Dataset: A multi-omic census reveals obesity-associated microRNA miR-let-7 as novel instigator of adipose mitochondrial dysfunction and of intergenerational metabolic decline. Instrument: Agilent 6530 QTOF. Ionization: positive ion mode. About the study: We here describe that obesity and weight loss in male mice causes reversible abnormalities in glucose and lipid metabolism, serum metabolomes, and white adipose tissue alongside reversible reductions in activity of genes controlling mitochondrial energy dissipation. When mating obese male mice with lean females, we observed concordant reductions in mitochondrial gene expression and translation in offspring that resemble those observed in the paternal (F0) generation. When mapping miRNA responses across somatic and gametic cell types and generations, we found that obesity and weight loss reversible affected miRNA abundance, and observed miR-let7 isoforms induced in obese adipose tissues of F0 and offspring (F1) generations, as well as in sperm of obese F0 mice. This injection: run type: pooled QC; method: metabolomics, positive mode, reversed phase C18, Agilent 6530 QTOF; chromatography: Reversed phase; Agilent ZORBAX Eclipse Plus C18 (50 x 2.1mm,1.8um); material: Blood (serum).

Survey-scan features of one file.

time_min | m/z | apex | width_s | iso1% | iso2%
9.36 | 639.3753 | 4.5e2 | 8 | - | -
9.37 | 327.1935 | 1.3e3 | 17 | - | -
9.37 | 481.2483 | 1.1e3 | 2 | - | -
9.37 | 326.8822 | 9.2e2 | 7 | - | -
9.37 | 447.8975 | 8.3e2 | 6 | - | -
9.37 | 718.8426 | 7.6e2 | 5 | - | -
9.37 | 393.2999 | 7.5e2 | 2 | - | -
9.37 | 556.4274 | 6.9e2 | 5 | - | -
9.37 | 413.3116 | 5.7e2 | 3 | - | -
9.38 | 1012.6867 | 5.4e2 | 9 | - | -
9.38 | 1028.6633 | 4.9e2 | 3 | - | -
9.38 | 144.0352 | 1.3e3 | 28 | - | -
9.38 | 448.3521 | 1.2e3 | 9 | - | -
9.38 | 468.4113 | 1.0e3 | 4 | - | -
9.38 | 434.1925 | 9.9e2 | 4 | - | -
9.38 | 460.2773 | 9.6e2 | 18 | - | -
9.38 | 723.5069 | 9.1e2 | 10 | - | -
9.38 | 969.7417 | 7.6e2 | 7 | - | -
9.38 | 581.3072 | 7.1e2 | 6 | - | -
9.38 | 353.3411 | 6.8e2 | 8 | - | -
9.38 | 530.8449 | 6.3e2 | 4 | - | -
9.38 | 944.6958 | 6.1e2 | 3 | - | -
9.38 | 127.2398 | 5.0e2 | 3 | - | -
9.39 | 503.1505 | 1.1e3 | 12 | - | -
9.39 | 469.3244 | 8.8e2 | 3 | - | -
9.39 | 310.9165 | 8.2e2 | 5 | - | -
9.39 | 309.2257 | 7.3e2 | 4 | - | -
9.39 | 1006.7539 | 6.2e2 | 6 | - | -
9.39 | 734.8096 | 6.1e2 | 4 | - | -
9.39 | 117.1014 | 5.8e2 | 17 | - | -
9.39 | 610.1885 | 5.4e2 | 5 | - | -
9.39 | 979.7531 | 5.0e2 | 4 | - | -
9.41 | 273.1656 | 1.5e3 | 15 | - | -
9.41 | 294.1793 | 1.2e3 | 10 | - | -
9.41 | 550.6262 | 1.1e3 | 14 | - | -
9.41 | 332.2059 | 9.3e2 | 13 | - | -
9.41 | 172.0994 | 6.8e2 | 3 | - | -
9.41 | 353.1544 | 6.7e2 | 5 | - | -
9.41 | 305.1651 | 5.1e2 | 9 | - | -
9.42 | 368.4264 | 1.6e3 | 17 | - | -
9.42 | 471.2790 | 1.4e3 | 3 | - | -
9.42 | 482.2224 | 7.7e2 | 12 | - | -
9.42 | 694.1436 | 7.3e2 | 9 | - | -
9.42 | 62.9300 | 7.2e2 | 41 | - | -
9.42 | 464.3727 | 7.0e2 | 24 | - | -
9.42 | 854.5788 | 5.4e2 | 10 | - | -
9.42 | 695.1499 | 5.3e2 | 6 | - | -
9.42 | 958.6856 | 5.3e2 | 3 | - | -
9.42 | 543.3798 | 5.0e2 | 9 | - | -
9.42 | 896.4831 | 4.7e2 | 5 | - | -
9.42 | 901.4298 | 1.3e3 | 35 | - | -
9.42 | 107.9674 | 1.2e3 | 16 | - | -
9.42 | 106.9528 | 1.2e3 | 35 | - | -
9.42 | 116.1043 | 1.1e3 | 12 | - | -
9.42 | 427.2967 | 9.2e2 | 2 | - | -
9.42 | 481.2417 | 8.9e2 | 4 | - | -
9.42 | 177.1121 | 7.6e2 | 8 | - | -
9.42 | 243.1336 | 7.5e2 | 5 | - | -
9.42 | 343.1692 | 5.2e2 | 3 | - | -
9.43 | 195.1221 | 1.4e3 | 14 | - | -
9.43 | 341.2648 | 9.6e2 | 8 | - | -
9.43 | 233.0779 | 9.1e2 | 12 | - | -
9.43 | 385.2933 | 8.7e2 | 6 | - | -
9.43 | 106.0424 | 8.3e2 | 6 | - | -
9.43 | 429.2323 | 7.3e2 | 8 | - | -
9.43 | 392.2909 | 6.9e2 | 10 | - | -
9.43 | 432.2667 | 5.0e2 | 7 | - | -
9.43 | 461.3569 | 4.9e2 | 4 | - | -
9.45 | 391.2799 | 1.4e3 | 11 | - | -
9.45 | 140.0671 | 1.4e3 | 13 | - | -
9.45 | 159.0257 | 1.2e3 | 10 | - | -
9.45 | 329.1901 | 1.2e3 | 9 | - | -
9.45 | 156.0417 | 1.1e3 | 11 | - | -
9.45 | 105.0408 | 8.3e2 | 22 | - | -
9.45 | 380.3307 | 5.3e2 | 7 | - | -
9.49 | 560.2466 | 9.9e2 | 10 | - | -
9.49 | 215.1269 | 9.2e2 | 10 | - | -
9.49 | 256.1735 | 6.0e2 | 16 | - | -
9.53 | 195.1246 | 1.8e3 | 13 | - | -
9.53 | 93.5039 | 1.8e3 | 11 | - | -
9.53 | 102.9578 | 1.6e3 | 16 | - | -
9.53 | 397.2365 | 1.6e3 | 12 | - | -
9.53 | 173.0788 | 1.5e3 | 18 | - | -
9.53 | 111.9446 | 1.5e3 | 13 | - | -
9.53 | 86.9478 | 1.5e3 | 11 | - | -
9.53 | 87.9367 | 1.4e3 | 8 | - | -
9.53 | 111.5227 | 1.2e3 | 11 | - | -
9.53 | 456.3020 | 9.5e2 | 15 | - | -
9.53 | 70.4955 | 8.9e2 | 11 | - | -
9.53 | 524.3734 | 8.1e2 | 17 | - | -
9.55 | 201.9764 | 1.5e3 | 8 | - | -
9.55 | 153.0312 | 1.4e3 | 8 | - | -
9.55 | 224.9881 | 1.3e3 | 22 | - | -
9.55 | 271.1555 | 1.2e3 | 13 | - | -
9.55 | 150.1135 | 9.9e2 | 35 | - | -
9.55 | 71.9909 | 8.5e2 | 8 | - | -
9.55 | 874.6262 | 7.4e2 | 15 | - | -
9.59 | 106.0844 | 1.5e3 | 11 | - | -
9.59 | 274.9105 | 1.4e3 | 7 | - | -
9.59 | 875.5973 | 8.6e2 | 19 | - | -
